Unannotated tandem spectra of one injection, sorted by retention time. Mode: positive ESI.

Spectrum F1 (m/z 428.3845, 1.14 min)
#mass/charge	intensity (%)
428.3831	100.0
59.0631	22.4
88.1137	16.9
271.1549	8.6
59.0815	3.6
247.2107	2.7
102.1279	2.3
411.2159	1.8
393.2520	1.7
132.1371	1.3
411.3709	1.2
301.1909	1.0

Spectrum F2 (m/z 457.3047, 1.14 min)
#mass/charge	intensity (%)
457.3034	100.0
59.0629	24.2
440.2721	14.7
88.1133	11.4
337.2042	8.3
397.2358	7.7
399.2544	7.1
180.9785	6.1
399.2334	5.2
440.2523	4.1
228.1956	3.9
396.9315	3.2
142.0845	3.1
230.2517	2.9
113.1331	2.8
339.1635	2.4
319.1973	2.3
198.9910	1.4

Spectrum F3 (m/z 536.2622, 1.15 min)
#mass/charge	intensity (%)
519.2356	100.0
536.2584	69.9
399.1797	21.6
105.0679	14.1
279.1201	13.3
364.2914	9.4
133.0639	7.9
393.0815	7.5
449.1570	6.9
449.1421	6.7
129.0496	6.3
281.0478	4.8
237.1215	3.8
326.9549	2.3

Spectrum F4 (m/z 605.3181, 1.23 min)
#mass/charge	intensity (%)
263.1640	100.0
264.1673	88.1
207.1010	69.4
476.2345	59.1
177.1266	49.3
532.2977	40.0
208.1046	35.4
178.1301	28.3
475.2334	17.8
389.2698	14.1
588.3610	10.8
163.0757	6.3
87.0452	5.6
531.2958	5.5
219.1375	5.1
121.0644	4.8
588.2919	4.3
220.1414	3.8

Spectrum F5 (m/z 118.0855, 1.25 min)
#mass/charge	intensity (%)
86.0981	100.0
118.0881	71.2
58.0681	40.9
72.0828	17.9
101.1212	16.2
100.1144	9.6
59.0748	9.0
76.0758	4.1
74.0651	4.1
100.0374	3.7
59.0539	2.4
60.0494	2.0

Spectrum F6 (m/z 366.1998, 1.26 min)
#mass/charge	intensity (%)
279.0920	100.0
88.1133	85.7
366.2044	52.7
348.2920	30.0
349.2917	25.1
331.2596	21.0
349.2064	12.3
149.0217	11.0
348.2760	10.7
201.0416	8.8
91.0553	7.7
296.9231	7.6
147.1162	7.1
349.2683	5.5
223.1094	5.5
334.3110	5.4
324.1859	5.3
289.2168	5.0

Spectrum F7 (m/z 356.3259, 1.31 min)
#mass/charge	intensity (%)
356.3264	100.0
59.0637	41.4
339.2851	32.7
88.1141	28.3
339.1915	25.1
321.2744	24.7
227.1278	22.0
293.2051	10.2
339.3372	10.2
339.3117	7.1
270.1016	6.3
303.2368	5.9
303.2663	5.9
296.0978	5.9
267.1334	5.6
339.3659	4.7
339.1605	4.7
339.2352	4.7

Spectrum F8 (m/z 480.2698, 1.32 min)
#mass/charge	intensity (%)
339.2527	100.0
480.2710	51.5
445.3647	4.7
339.3111	4.1
463.3676	3.2
379.1558	2.9
471.8267	2.4
111.1211	2.3
403.3617	2.2
197.1251	2.1

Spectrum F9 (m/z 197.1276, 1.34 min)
#mass/charge	intensity (%)
197.1305	100.0
155.0802	51.5
113.0364	34.1
113.9518	27.9
155.9752	25.8
114.9533	19.8
137.1140	17.8
113.0632	13.9
152.9241	12.1
155.1111	10.8
154.9828	10.8
141.0896	10.3
57.0713	9.0
180.0982	8.8
155.0517	8.1
128.0304	7.4
96.0428	6.4
133.0981	5.0

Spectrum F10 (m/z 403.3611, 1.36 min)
#mass/charge	intensity (%)
403.3606	100.0
185.0803	11.6
129.0181	9.8
329.1595	8.2
85.0296	7.8
139.0020	5.9
259.1527	5.2
341.2689	4.7
157.0129	4.2
361.2223	3.3
273.0958	3.1
217.0349	2.8
213.0748	2.6
111.0078	1.9
269.1392	1.2
239.2386	1.0
147.1210	0.9

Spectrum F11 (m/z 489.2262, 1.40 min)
#mass/charge	intensity (%)
489.2238	100.0
369.1759	19.3
392.3469	18.7
211.0596	13.8
409.3746	10.7
181.0502	9.9
472.3276	9.2
227.0542	7.9
105.0704	7.0
119.0524	6.9
429.2558	6.6
249.1050	5.0
105.0790	4.3
442.2922	3.3
441.7853	2.2
59.0646	1.6
83.0469	1.0

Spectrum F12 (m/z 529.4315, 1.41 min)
#mass/charge	intensity (%)
529.4319	100.0
388.2930	62.7
313.2745	23.1
512.3052	16.8
59.0636	11.6
494.2892	10.2
471.3765	5.4
511.2955	5.4
387.2854	5.3
102.0564	4.9
340.2917	4.9
476.2892	2.5
339.2954	1.7

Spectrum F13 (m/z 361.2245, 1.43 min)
#mass/charge	intensity (%)
240.9853	100.0
185.0775	54.4
259.1534	44.5
129.0164	44.1
163.0747	35.5
164.0782	28.6
344.1553	21.9
301.0413	20.5
278.9449	20.2
326.2514	13.1
59.0634	12.9
343.2557	12.4
139.0035	10.8
343.2179	10.4
98.9790	9.7
278.1469	8.1
255.2172	7.7
300.9906	7.0

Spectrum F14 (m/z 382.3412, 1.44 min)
#mass/charge	intensity (%)
382.3423	100.0
59.0636	32.2
88.1119	5.8
365.3075	4.2
340.1863	3.7
365.2297	2.7
155.1216	2.1
149.0210	2.1
365.2674	2.0
347.1828	1.9
347.2696	1.9
347.2278	1.6
347.3027	1.5
339.2368	1.5
323.1233	1.4
319.3037	1.4
179.0769	1.3
365.2486	1.2

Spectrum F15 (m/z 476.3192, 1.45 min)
#mass/charge	intensity (%)
476.3153	100.0
74.0987	30.8
459.2737	14.5
433.2355	9.2
313.2751	7.7
164.0066	5.6
441.3180	4.4
420.2278	4.2
459.3589	3.4
356.0299	3.0
441.3553	2.3
363.1683	2.0
133.0889	1.8
364.1759	1.7
251.0451	1.7
173.0751	1.6
177.1125	1.4
393.1805	1.4

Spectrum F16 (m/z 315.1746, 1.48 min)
#mass/charge	intensity (%)
117.0687	100.0
315.1754	85.2
280.2329	16.2
91.0561	13.6
115.0545	10.1
88.1132	8.5
298.2372	7.6
193.1022	7.1
195.1090	5.8
262.2211	4.7
298.2906	3.5
59.0620	2.8
220.2157	2.5
256.9595	2.2

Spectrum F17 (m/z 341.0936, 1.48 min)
#mass/charge	intensity (%)
341.0951	100.0
228.0933	13.4
229.0434	8.4
152.0633	7.2
307.2618	6.8
281.0288	5.6
59.0635	4.1
296.9552	3.8
306.0977	2.9
156.8931	2.8
251.0449	2.6
141.0687	2.6
236.9325	2.6
324.2904	2.5
167.0906	2.1
166.0796	2.1
88.1150	2.1
155.0819	2.1

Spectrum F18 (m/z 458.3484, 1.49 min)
#mass/charge	intensity (%)
458.3472	100.0
441.3194	69.0
315.1785	42.9
165.0901	7.7
291.2311	7.3
209.1151	5.9
121.0641	5.7
133.0847	5.0
247.2034	4.2
89.0615	3.8
297.2942	2.9
177.1050	2.8
400.3320	2.3
227.1235	2.2
271.1502	1.7
441.3581	1.6
88.1139	1.5
400.3516	1.5

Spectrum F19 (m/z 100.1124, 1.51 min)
#mass/charge	intensity (%)
100.1137	100.0
55.0576	95.1
83.0876	69.6
58.0699	10.5
56.0553	5.4
53.0419	4.3
82.0650	4.3
59.0606	2.7
59.0655	2.7

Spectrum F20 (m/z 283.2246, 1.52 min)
#mass/charge	intensity (%)
283.2230	100.0
114.9602	53.0
171.0210	27.0
102.9673	23.3
162.9897	22.6
227.0852	17.5
96.9462	15.7
265.2507	13.0
88.1129	12.5
55.0522	8.9
196.1458	8.4
59.0617	8.2
149.1246	6.5
265.1764	6.5
144.0886	6.4
225.1048	6.0
207.1726	5.7
153.1265	4.9

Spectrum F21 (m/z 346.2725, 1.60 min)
#mass/charge	intensity (%)
346.2730	100.0
329.0046	44.8
98.9868	17.7
252.9965	17.6
174.9907	15.1
311.1841	10.0
251.0029	8.9
311.2546	8.0
329.0836	6.7
193.1102	6.3
176.9866	5.7
88.1099	5.6
59.0622	5.2
329.1790	5.2
95.0832	4.2
329.1873	4.1
257.1862	3.6
199.0977	3.2

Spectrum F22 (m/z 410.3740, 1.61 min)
#mass/charge	intensity (%)
410.3702	100.0
59.0628	43.7
393.3388	18.4
132.1401	13.0
149.0164	7.2
393.2368	6.7
333.2819	6.2
393.2872	3.3
88.1162	2.4
369.1868	1.6

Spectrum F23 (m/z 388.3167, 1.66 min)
#mass/charge	intensity (%)
388.3188	100.0
59.0631	53.0
371.3169	52.6
371.2317	32.2
129.0535	26.3
111.0461	14.4
241.1791	12.8
147.0652	10.4
353.3438	7.3
101.0553	3.9
371.2056	3.2
371.2730	3.2
88.1128	3.1
143.1021	3.0
177.1158	2.2
370.2626	2.1
89.0590	2.1
83.0499	2.0

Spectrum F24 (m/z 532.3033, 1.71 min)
#mass/charge	intensity (%)
473.2637	100.0
391.2843	64.5
327.2899	35.1
146.9818	24.0
86.0988	2.7

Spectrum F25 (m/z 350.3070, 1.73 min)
#mass/charge	intensity (%)
350.3043	100.0
333.2842	62.5
315.2603	18.4
235.2063	11.6
333.2150	11.2
151.0960	9.1
332.9997	8.9
161.1291	5.4
163.1463	4.7
109.1061	4.5
308.1565	4.3
119.0841	4.0
149.1302	3.7
67.0573	3.5
203.1429	3.5
193.1549	3.4
183.1215	3.3
79.0611	3.3

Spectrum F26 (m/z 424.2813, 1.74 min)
#mass/charge	intensity (%)
407.2562	100.0
424.2860	54.1
407.3363	52.4
155.0099	38.7
239.1465	23.1
133.0872	9.6
253.2547	9.4
89.0620	5.2
98.9847	4.4
389.2675	4.4
257.2521	3.2
57.0753	3.0
71.0888	2.7
137.1287	2.1
177.1140	2.1

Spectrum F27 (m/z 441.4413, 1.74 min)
#mass/charge	intensity (%)
441.4420	100.0
88.1130	59.5
88.0781	20.8
212.2504	10.5
59.0656	8.7
383.2977	8.1
383.3153	6.0
212.2320	5.3
102.1265	4.2
336.3188	3.8

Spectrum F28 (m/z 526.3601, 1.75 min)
#mass/charge	intensity (%)
526.3578	100.0
341.3029	14.3
508.3092	4.2
509.3993	4.1
485.2838	3.9
375.7629	3.2
421.2659	2.8
476.3109	2.8
102.0913	2.3
354.3010	2.0
334.7279	1.9
327.2060	1.6
202.1105	1.6
524.6879	1.5
167.9806	1.4
385.2620	1.4
431.2216	1.3
463.2519	1.2

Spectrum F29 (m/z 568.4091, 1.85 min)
#mass/charge	intensity (%)
510.3537	100.0
568.4071	15.7
184.0730	12.9
492.3428	7.6
104.1079	2.6

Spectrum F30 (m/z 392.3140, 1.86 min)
#mass/charge	intensity (%)
392.3130	100.0
262.1778	23.5
276.1922	14.4
374.3039	5.9
149.0220	3.9
221.1714	3.3
250.1771	2.7
271.9423	2.2
192.1352	2.0
236.1657	1.8
150.0249	1.6
290.2079	1.5
207.1612	1.2
167.0361	1.1
164.1036	1.1
150.0870	1.1
206.1524	1.0
81.0192	1.0

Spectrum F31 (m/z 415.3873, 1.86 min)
#mass/charge	intensity (%)
415.3870	100.0
336.3286	73.9
319.2961	15.1
352.3186	14.3
398.2935	13.8
335.3033	12.1
142.1622	10.1
59.0624	9.7
81.0722	6.7
301.2776	5.7
224.2020	5.3
212.2129	4.8
210.1841	4.8
380.3437	4.3
209.1574	4.0
318.3186	3.9
295.1901	3.8
240.1865	3.4

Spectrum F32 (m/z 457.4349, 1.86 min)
#mass/charge	intensity (%)
457.4321	100.0
88.1143	94.2
422.2621	10.3
132.1362	10.3
336.3266	9.8
59.0655	9.0
88.0794	8.4
440.2663	7.5
399.2405	7.1
102.1265	5.8
440.2766	4.5
404.1980	4.3
413.2761	2.9
103.0884	2.9
88.0715	2.7
327.2798	2.6

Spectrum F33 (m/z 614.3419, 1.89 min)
#mass/charge	intensity (%)
532.3366	100.0
614.3382	76.2
473.2641	35.9
451.2192	22.0
597.4580	14.1
554.3184	11.9
104.1062	3.9
415.2514	2.9
133.0849	2.3

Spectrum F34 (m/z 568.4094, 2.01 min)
#mass/charge	intensity (%)
510.3544	100.0
568.4062	19.7
184.0728	10.1
492.3433	6.0
104.1078	2.0

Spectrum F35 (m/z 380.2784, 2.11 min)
#mass/charge	intensity (%)
380.2777	100.0
250.1774	59.4
221.1748	46.3
266.1722	22.3
378.2615	17.7
222.1460	14.5
334.2725	13.6
81.0201	9.6
193.1434	9.6
363.3105	8.1
195.1224	6.6
178.1196	5.4
206.1521	5.4
164.1039	4.5
238.1407	4.3
150.0893	4.3
94.0272	4.2
220.1675	4.0

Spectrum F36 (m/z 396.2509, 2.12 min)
#mass/charge	intensity (%)
295.1930	100.0
396.2511	74.6
379.2845	24.1
237.1490	15.3
355.2171	14.7
287.2422	12.1
209.1201	11.5
269.2276	9.7
245.2219	7.0
305.2454	5.8
379.3326	5.6
287.2290	5.3
336.2175	5.2
238.1196	4.6
259.2341	4.6
266.1427	4.5
203.1833	4.4
361.3107	3.9

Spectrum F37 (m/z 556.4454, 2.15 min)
#mass/charge	intensity (%)
556.4490	100.0
498.2759	10.6
371.2258	9.9
311.2950	6.6
201.1127	6.4
283.2583	4.8
539.4215	4.4
177.1138	2.2
133.0860	1.8
497.2814	1.6
521.3101	1.5
411.1777	1.5
455.1709	1.4
327.2020	1.4
539.3658	1.2
539.4796	1.2
89.0610	1.2
513.2575	1.2

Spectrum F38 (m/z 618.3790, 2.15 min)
#mass/charge	intensity (%)
618.3760	100.0
88.1128	15.9
558.2714	8.0
558.2199	7.1
558.4466	6.2
454.2206	5.2
531.2715	5.2
601.4254	3.7
545.3108	3.5
558.1253	2.7
362.2259	2.1
601.3666	1.8
557.1071	1.8
601.3932	1.4
558.4188	0.9
453.2203	0.8

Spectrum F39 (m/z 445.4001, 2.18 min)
#mass/charge	intensity (%)
445.3987	100.0
88.1135	81.4
88.0764	8.1
59.0641	4.8
428.3838	3.8
385.1945	3.3
428.3119	2.8
341.0195	2.5
428.2341	1.9
385.2328	1.8

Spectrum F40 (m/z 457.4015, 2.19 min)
#mass/charge	intensity (%)
296.1978	100.0
457.4003	49.8
295.1938	47.8
356.2191	40.9
100.1130	24.0
355.2146	14.8
397.2815	7.8
397.2363	6.6
337.2266	6.0
314.2094	4.6
397.1770	3.7
337.1763	3.3
59.0638	3.0
416.2724	2.7
440.2713	2.6
313.2051	2.5
416.2528	2.4
336.2206	2.4

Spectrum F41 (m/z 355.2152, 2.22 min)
#mass/charge	intensity (%)
295.1926	100.0
355.2158	18.7
338.3400	5.2
313.2028	4.5
296.1940	2.8
294.2652	2.1

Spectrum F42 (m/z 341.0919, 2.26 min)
#mass/charge	intensity (%)
341.0932	100.0
296.2950	15.0
229.0372	9.7
265.0590	8.3
311.2770	6.8
59.0635	6.4
215.0286	6.0
240.1361	5.9
165.0693	4.9
152.0642	4.4
228.0912	3.1
214.9510	3.0
167.0852	3.0
198.1510	2.9
323.2839	2.8
240.0956	2.4
93.0764	2.0
281.2173	1.7

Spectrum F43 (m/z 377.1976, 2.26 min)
#mass/charge	intensity (%)
256.9643	100.0
377.1950	75.9
295.1938	14.7
317.1839	8.3
317.0155	6.5
217.1666	4.5
214.9557	4.4
316.9879	4.3
98.9750	3.8
257.1149	3.2
360.3146	3.1
164.1150	2.1
272.9047	2.0

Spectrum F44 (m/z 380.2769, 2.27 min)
#mass/charge	intensity (%)
380.2765	100.0
222.1455	29.2
221.1746	29.0
250.1781	28.7
193.1439	21.2
334.2709	13.2
81.0203	9.4
238.1415	9.4
378.2630	8.2
266.1737	7.1
178.1192	5.7
363.3116	5.2
164.1053	4.8
206.1507	4.8
94.0273	4.6
192.1365	4.3
150.0887	4.2
220.1683	4.2

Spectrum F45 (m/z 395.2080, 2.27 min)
#mass/charge	intensity (%)
378.3322	100.0
295.1977	25.8
335.1893	16.8
195.1220	11.3
377.2027	11.2
354.2210	9.8
377.2610	9.0
237.1621	7.1
377.2767	6.7
133.0868	6.7
335.1719	6.3
156.9818	5.8
259.0967	5.6
177.1129	4.6
90.0620	4.4
354.1950	4.3
313.1573	4.1
274.9100	3.8

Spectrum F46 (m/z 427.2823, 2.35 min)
#mass/charge	intensity (%)
427.2857	100.0
324.3250	13.4
74.0971	2.2
410.3230	1.8
410.2230	1.5
333.2765	1.3
323.0244	1.3
410.1701	1.1
59.0623	1.1
185.1207	1.0
69.0467	0.9
392.3582	0.7
95.0893	0.5

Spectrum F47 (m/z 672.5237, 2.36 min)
#mass/charge	intensity (%)
672.5211	100.0
655.4962	10.5
613.3438	2.5
489.3538	1.9
133.0848	1.8
329.3059	1.0
177.1087	1.0
89.0619	0.9
353.1981	0.8
655.4266	0.7
399.2037	0.6
285.2735	0.5
568.3328	0.5
611.4758	0.5
523.4147	0.5

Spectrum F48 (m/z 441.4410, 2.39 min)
#mass/charge	intensity (%)
321.2104	100.0
441.4416	51.3
88.1132	35.1
381.2310	20.9
354.3394	4.9
383.3085	4.0
381.2629	3.9
424.3126	3.4
322.2075	3.1
339.2322	2.3

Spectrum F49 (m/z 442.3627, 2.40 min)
#mass/charge	intensity (%)
442.3677	100.0
59.0631	35.1
322.2133	14.7
88.1133	9.5
407.2558	7.9
382.2334	4.8
321.2114	4.7
327.2908	4.5
89.1164	3.1
425.2788	3.0
381.2326	1.5
383.3174	1.5
311.2928	1.5
155.0116	1.3
340.2238	1.1
355.3435	1.1
323.2758	1.0
425.2220	1.0

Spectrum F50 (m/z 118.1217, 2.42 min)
#mass/charge	intensity (%)
118.1221	100.0
86.0973	87.2
58.0685	21.3
72.0824	16.6
101.1208	8.1
74.0620	7.5
100.1131	6.7
59.0746	2.8
76.0744	2.0

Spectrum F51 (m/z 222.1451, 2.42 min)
#mass/charge	intensity (%)
180.9769	100.0
180.1106	43.9
187.0954	42.6
162.0100	27.8
102.0080	18.9
138.0627	18.3
205.0889	17.9
204.0553	17.8
181.0888	16.8
135.0396	14.5
138.0536	11.0
98.9722	9.3
187.1118	8.5
83.0533	8.5
180.1485	8.4
163.0806	8.0
139.9965	7.4
131.0771	7.1

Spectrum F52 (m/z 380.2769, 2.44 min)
#mass/charge	intensity (%)
222.1460	100.0
380.2775	91.2
193.1432	85.6
334.2722	27.0
238.1417	21.2
192.1336	11.0
81.0196	10.8
178.1191	10.4
164.1039	9.7
94.0266	9.4
150.0878	8.7
136.0713	5.5
266.1375	5.3
195.1224	4.9
220.1310	4.8
221.1382	4.3
194.1513	4.3
363.3091	4.1

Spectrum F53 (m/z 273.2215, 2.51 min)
#mass/charge	intensity (%)
273.2208	100.0
256.2620	62.6
258.2002	14.9
256.2332	8.3
201.1612	8.2
238.2234	7.4
214.1485	5.9
135.0808	4.3
59.0633	3.9
137.0622	3.9
145.1031	3.8
159.1204	3.6
256.1531	3.5
147.1219	3.1
256.2045	2.9
238.1670	2.3
88.1152	2.2
196.1353	2.1

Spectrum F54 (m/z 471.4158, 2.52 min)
#mass/charge	intensity (%)
471.4138	100.0
88.1132	41.2
118.1256	23.8
411.2665	14.0
370.2271	6.6
411.1023	5.2
411.1309	5.2
384.2454	3.4
113.0650	2.7
88.0777	2.4
59.0662	2.0
118.0794	0.9

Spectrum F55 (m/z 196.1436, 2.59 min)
#mass/charge	intensity (%)
154.9763	100.0
113.9513	90.4
196.1443	20.5
69.9630	14.0
71.9419	11.4
154.0953	8.4
179.0975	6.3
131.9598	6.0
137.0679	5.0
141.9639	4.2
161.0950	4.2
73.0297	2.8
178.0857	2.5
136.0403	2.2
151.0897	2.0

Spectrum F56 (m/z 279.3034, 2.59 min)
#mass/charge	intensity (%)
149.0233	100.0
201.0460	76.4
98.9765	72.9
158.9959	60.8
159.0318	40.6
219.0533	23.6
88.1137	14.4
205.0838	10.7
219.0907	9.3
173.0475	8.2
219.0187	6.6
177.0028	4.3
128.0609	3.1
121.0295	2.6
220.1029	2.3
54.9911	2.3
177.0452	2.2
69.0726	2.1

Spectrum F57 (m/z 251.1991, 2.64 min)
#mass/charge	intensity (%)
149.0228	100.0
205.0846	30.3
177.0513	24.6
59.0538	15.6
233.1933	13.5
205.1257	12.6
233.1147	12.1
117.0877	11.4
121.0325	8.7
150.0948	8.6
233.1328	8.1
149.0623	7.5
191.1203	7.3
177.0668	7.0
144.0809	6.3
215.1823	5.2
79.0571	4.7
167.0585	4.6

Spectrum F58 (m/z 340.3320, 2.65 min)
#mass/charge	intensity (%)
59.0627	100.0
340.3273	36.8
323.2853	7.3
305.1743	6.7
282.2733	3.8
305.2504	3.5
322.2583	3.2
102.0920	3.2
228.1951	2.7
198.1777	2.5
87.0448	2.5
323.1705	2.4
323.2130	2.4
322.2089	2.4
163.1451	2.3

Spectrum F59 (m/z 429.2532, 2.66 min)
#mass/charge	intensity (%)
429.2512	100.0
295.1930	96.2
369.2284	18.4
309.2101	4.3
313.2040	3.0
411.2336	2.5
228.1976	1.9

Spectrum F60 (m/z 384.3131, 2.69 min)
#mass/charge	intensity (%)
367.2573	100.0
255.1246	85.7
88.1132	75.9
367.3650	48.6
59.0643	43.9
175.1472	43.4
147.1201	43.4
228.1903	42.5
193.0894	41.4
311.1984	31.6
267.2253	29.2
95.0891	27.6
121.0665	24.6
349.0392	22.3
330.3147	21.7
211.1683	21.7
323.2239	21.4
310.1621	21.0

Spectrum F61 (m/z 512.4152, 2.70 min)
#mass/charge	intensity (%)
512.4077	100.0
452.2357	38.8
327.2015	23.5
495.3940	13.4
133.0837	8.3
435.3976	3.7
452.3071	3.5
295.1984	3.1
182.0798	3.0
378.1953	2.9
378.2146	2.9
95.0899	2.8
177.1079	2.8
283.1683	2.5
185.0678	2.4
377.2010	2.3
451.2382	2.2
327.2277	2.2

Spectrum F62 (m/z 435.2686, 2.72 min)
#mass/charge	intensity (%)
353.2652	100.0
435.2662	61.0
375.2465	23.8
154.1228	13.0
171.1490	10.2
301.2135	7.3
104.9940	7.1
352.1972	5.7
400.3342	4.7
418.3676	3.5
352.1615	3.4
314.9146	2.9
137.0242	2.2
109.0960	2.1

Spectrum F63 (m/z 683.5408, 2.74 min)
#mass/charge	intensity (%)
353.2666	100.0
683.5392	21.9

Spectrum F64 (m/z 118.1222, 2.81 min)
#mass/charge	intensity (%)
86.0978	100.0
118.1226	99.5
58.0682	28.4
72.0824	17.8
101.1215	10.6
100.1128	7.2
59.0760	4.4
74.0625	3.5
100.0796	2.4

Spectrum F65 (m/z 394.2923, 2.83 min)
#mass/charge	intensity (%)
377.3279	100.0
195.1221	72.6
250.1783	44.7
207.1596	40.2
221.1715	37.9
236.1631	34.9
222.1446	26.3
348.2909	24.7
133.0842	21.5
377.2701	20.6
359.2586	18.6
293.1751	15.7
377.2347	15.6
352.2117	14.4
252.1510	14.0
359.3011	13.6
149.0206	13.4
150.0876	12.6

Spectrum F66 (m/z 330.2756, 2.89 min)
#mass/charge	intensity (%)
330.2752	100.0
149.0229	66.7
313.1447	58.3
91.0536	51.1
205.0853	24.1
270.2791	7.7
295.2280	7.5
313.2401	5.9
295.2940	4.4
239.0773	3.9
257.2523	3.8
313.1917	3.7
313.2274	3.5
98.9818	3.5
253.2135	2.2
277.2163	2.2
239.0600	2.1
121.0270	1.8

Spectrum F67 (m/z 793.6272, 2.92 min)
#mass/charge	intensity (%)
408.3080	100.0
793.6255	40.9
221.1748	29.2
250.1780	28.5
266.1727	13.5
362.3030	12.4
406.2931	11.2
222.1822	2.9
220.1665	2.8
249.1703	2.2

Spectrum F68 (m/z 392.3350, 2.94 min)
#mass/charge	intensity (%)
234.2039	100.0
250.1976	26.0
392.3351	25.2
204.1945	23.1
149.0235	22.0
150.0256	14.5
205.2001	12.0
233.1979	8.4
346.3322	7.5
206.2081	7.1
232.1866	6.7
167.0335	5.7
390.3161	5.3
176.1608	5.3
190.1770	5.1
162.1457	3.7
148.1315	3.3
262.2339	3.0

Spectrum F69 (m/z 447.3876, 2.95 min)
#mass/charge	intensity (%)
447.3890	100.0
59.0637	13.2
149.0238	4.4
60.0651	4.1
62.0639	3.9
245.2004	2.8
279.1056	2.7
438.8448	2.5
412.3172	2.4
173.1312	2.4
59.0768	2.3
174.1358	2.1
60.0813	2.0
131.0869	1.8
220.1041	1.8
97.0671	1.6
133.0853	0.9
438.8212	0.8

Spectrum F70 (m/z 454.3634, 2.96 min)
#mass/charge	intensity (%)
454.3641	100.0
69.0462	49.0
413.2699	13.5
419.3475	13.2
383.3220	6.0
365.3261	5.9
437.3943	5.8
401.3406	5.5
383.3407	2.7
243.2102	2.1
339.2852	1.9
419.3874	1.4
152.9995	1.3
244.1796	1.1
239.1443	1.1
102.1297	1.0

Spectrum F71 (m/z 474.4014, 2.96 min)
#mass/charge	intensity (%)
88.1136	100.0
89.1165	24.2
88.0765	4.7

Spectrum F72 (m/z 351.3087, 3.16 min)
#mass/charge	intensity (%)
351.3082	100.0
334.3105	20.6
317.2825	13.2
95.0869	1.7
109.1015	1.6
299.2730	1.4
99.0647	1.2
81.0722	1.2
135.1160	1.1
333.2965	1.1
123.1189	1.1
289.2873	1.0
277.2697	1.0
67.0565	0.9
163.1484	0.9
149.1296	0.8
137.1329	0.8
121.1020	0.7

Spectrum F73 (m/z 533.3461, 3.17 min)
#mass/charge	intensity (%)
533.3446	100.0
275.1230	12.9
471.3341	10.4
319.1198	10.2
473.2629	4.2
473.2504	3.5
531.6567	2.9
515.3589	2.9
471.2645	2.8
178.0586	2.6
384.2531	2.5
59.0636	2.0
143.1477	1.9
189.0493	1.8
319.1021	1.7
310.2131	1.7
257.1058	1.5
252.1757	1.5

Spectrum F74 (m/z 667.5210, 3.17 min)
#mass/charge	intensity (%)
667.5165	100.0
309.2083	20.2
323.2271	10.7
607.4890	4.9
383.2496	4.6
607.5162	1.6
665.3580	1.3
526.4078	1.1
323.1779	0.7

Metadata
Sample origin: Homo sapiens
Sample: strain: GSC 8-11; material: cultured cells; genotype: ACADM knockdown (shACADM4)
Title: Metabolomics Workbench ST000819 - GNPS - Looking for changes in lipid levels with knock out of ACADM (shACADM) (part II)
